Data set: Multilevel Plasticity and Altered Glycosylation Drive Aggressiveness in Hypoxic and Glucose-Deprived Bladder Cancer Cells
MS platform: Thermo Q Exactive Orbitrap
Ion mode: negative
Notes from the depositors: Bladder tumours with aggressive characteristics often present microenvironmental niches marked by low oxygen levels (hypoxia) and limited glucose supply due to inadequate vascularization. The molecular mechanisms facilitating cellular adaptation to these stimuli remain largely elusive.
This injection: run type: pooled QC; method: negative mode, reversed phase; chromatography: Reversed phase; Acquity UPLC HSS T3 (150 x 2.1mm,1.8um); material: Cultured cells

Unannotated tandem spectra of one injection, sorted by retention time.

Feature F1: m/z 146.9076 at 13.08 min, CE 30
57.9744[0.08] 61.9871[1.00]
80.9640[0.02] 146.9076[0.05]

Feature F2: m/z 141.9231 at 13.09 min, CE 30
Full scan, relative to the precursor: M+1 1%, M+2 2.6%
99.9248[1.00] 100.9250[0.06]
109.9331[0.10] 141.9232[0.07]

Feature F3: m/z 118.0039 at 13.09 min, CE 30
66.0086[1.00] 100.9250[0.06]
118.0039[0.15]

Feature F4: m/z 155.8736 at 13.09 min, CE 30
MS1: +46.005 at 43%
57.9745[1.00] 66.0085[0.05]
77.0055[0.21] 79.9563[0.06]
80.9641[0.43] 82.0557[0.03]
85.0033[0.36] 93.0004[0.06]
95.9311[0.03] 96.9591[0.05]
108.9898[0.14] 113.9255[0.06]
155.8737[0.79]

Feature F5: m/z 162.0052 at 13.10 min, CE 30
61.9871[0.08] 66.0086[0.37]
115.9199[1.00] 116.9200[0.08]
118.0151[0.63] 118.9919[0.05]

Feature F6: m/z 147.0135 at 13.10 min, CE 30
57.9745[0.07] 61.9871[1.00]
80.9641[0.03]

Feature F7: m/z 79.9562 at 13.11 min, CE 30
79.9562[1.00]

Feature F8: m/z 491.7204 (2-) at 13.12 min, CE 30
79.9562[1.00] 92.6294[0.04]
143.9010[0.54] 165.0622[0.04]
235.0999[0.04] 242.5542[0.04]
256.4481[0.03] 262.7157[0.03]
293.8824[0.03] 296.1740[0.03]
431.8379[0.04] 523.7445[0.04]
660.2477[0.05] 788.1211[0.04]

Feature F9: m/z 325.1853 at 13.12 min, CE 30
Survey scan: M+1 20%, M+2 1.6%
61.9871[0.09] 96.9959[0.06]
162.9742[0.07] 165.0170[0.08]
165.0630[0.13] 179.8720[0.08]
183.0123[0.14] 193.2056[0.07]
257.1511[0.08] 325.1860[1.00]

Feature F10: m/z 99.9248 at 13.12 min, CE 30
50.2883[0.01] 52.2922[0.01]
61.6994[0.01] 76.0768[0.01]
80.6257[0.01] 84.5174[0.01]
89.7360[0.01] 95.4511[0.01]
99.9248[1.00]

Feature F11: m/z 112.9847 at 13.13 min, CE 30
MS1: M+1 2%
68.9946[1.00] 79.9562[0.03]
95.9513[0.09] 112.9846[0.03]

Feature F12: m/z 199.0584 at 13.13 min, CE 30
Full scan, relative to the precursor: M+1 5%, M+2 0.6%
61.9872[1.00] 149.9372[0.02]
165.0163[0.02] 165.0652[0.03]
196.0793[0.02]

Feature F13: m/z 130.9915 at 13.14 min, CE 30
61.9872[1.00] 115.9199[0.02]
130.9919[0.03]

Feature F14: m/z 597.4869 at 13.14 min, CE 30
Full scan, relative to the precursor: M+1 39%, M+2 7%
61.9871[1.00] 165.0629[0.02]

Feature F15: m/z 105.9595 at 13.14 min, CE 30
64.9037[0.02] 65.0132[0.13]
105.9594[1.00]

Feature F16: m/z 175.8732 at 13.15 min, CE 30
79.9561[0.04] 95.9158[1.00]

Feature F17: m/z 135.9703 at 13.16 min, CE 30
65.0133[0.06] 65.9973[0.02]
66.0086[0.04] 80.9638[0.04]
87.9994[0.03] 93.0198[0.05]
109.9411[1.00] 135.9702[0.19]

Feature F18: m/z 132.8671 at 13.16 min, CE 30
60.0726[0.03] 65.9972[0.03]
68.9946[0.81] 71.0125[0.04]
77.0131[0.04] 80.8735[0.04]
82.9096[0.03] 90.0087[0.05]
106.0039[0.07] 112.9847[0.30]
115.9199[0.61] 132.8671[1.00]

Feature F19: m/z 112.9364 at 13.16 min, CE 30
68.9946[1.00] 79.9563[0.02]
95.9513[0.08] 112.9364[0.03]

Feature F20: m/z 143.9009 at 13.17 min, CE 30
79.9562[1.00] 80.9640[0.03]
80.9946[0.04] 143.9011[0.03]

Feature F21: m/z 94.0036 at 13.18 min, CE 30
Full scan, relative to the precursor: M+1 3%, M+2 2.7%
61.0848[0.12] 66.0086[0.27]
67.0010[0.12] 79.9563[0.24]
94.0036[1.00]

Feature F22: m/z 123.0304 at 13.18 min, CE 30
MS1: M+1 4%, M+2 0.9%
53.9000[0.03] 64.0052[0.04]
65.9972[0.05] 79.9561[0.07]
80.9494[0.04] 96.0194[1.00]
100.0160[0.05] 119.9056[0.05]

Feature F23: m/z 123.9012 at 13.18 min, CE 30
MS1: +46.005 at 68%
65.9972[0.05] 66.0773[0.03]
79.9563[0.14] 94.9797[0.14]
96.0194[0.27] 96.9591[0.12]
97.0225[0.06] 123.9012[1.00]

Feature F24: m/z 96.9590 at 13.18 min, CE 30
79.9561[0.05] 96.9591[1.00]

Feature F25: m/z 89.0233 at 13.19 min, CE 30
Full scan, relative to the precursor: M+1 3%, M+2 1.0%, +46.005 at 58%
52.6650[0.05] 53.7120[0.04]
54.2692[0.04] 60.2927[0.05]
73.7261[0.05] 73.8955[0.06]
75.0863[0.05] 85.2388[0.05]
89.0234[1.00]

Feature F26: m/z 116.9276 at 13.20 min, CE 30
66.0085[0.18] 90.0087[0.04]
99.9248[0.26] 100.9250[0.03]
116.9276[1.00]

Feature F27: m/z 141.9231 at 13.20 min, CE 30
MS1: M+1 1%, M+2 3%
99.9249[1.00] 100.9249[0.06]
109.9332[0.11] 141.9234[0.06]

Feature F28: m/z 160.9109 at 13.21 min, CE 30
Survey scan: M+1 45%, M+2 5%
61.9870[0.02] 66.0086[0.32]
90.0087[0.10] 115.9199[0.89]
116.9198[0.12] 116.9279[0.07]
117.9181[0.09] 118.0152[0.44]
123.9008[0.11] 125.8990[0.22]
133.0145[0.04] 134.0460[0.03]
142.8857[0.02] 160.9111[1.00]

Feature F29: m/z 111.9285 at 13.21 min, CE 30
63.9612[0.22] 68.9946[1.00]
79.9562[0.31] 95.9512[0.10]
111.9286[0.19]

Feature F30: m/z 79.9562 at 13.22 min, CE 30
79.9562[1.00]
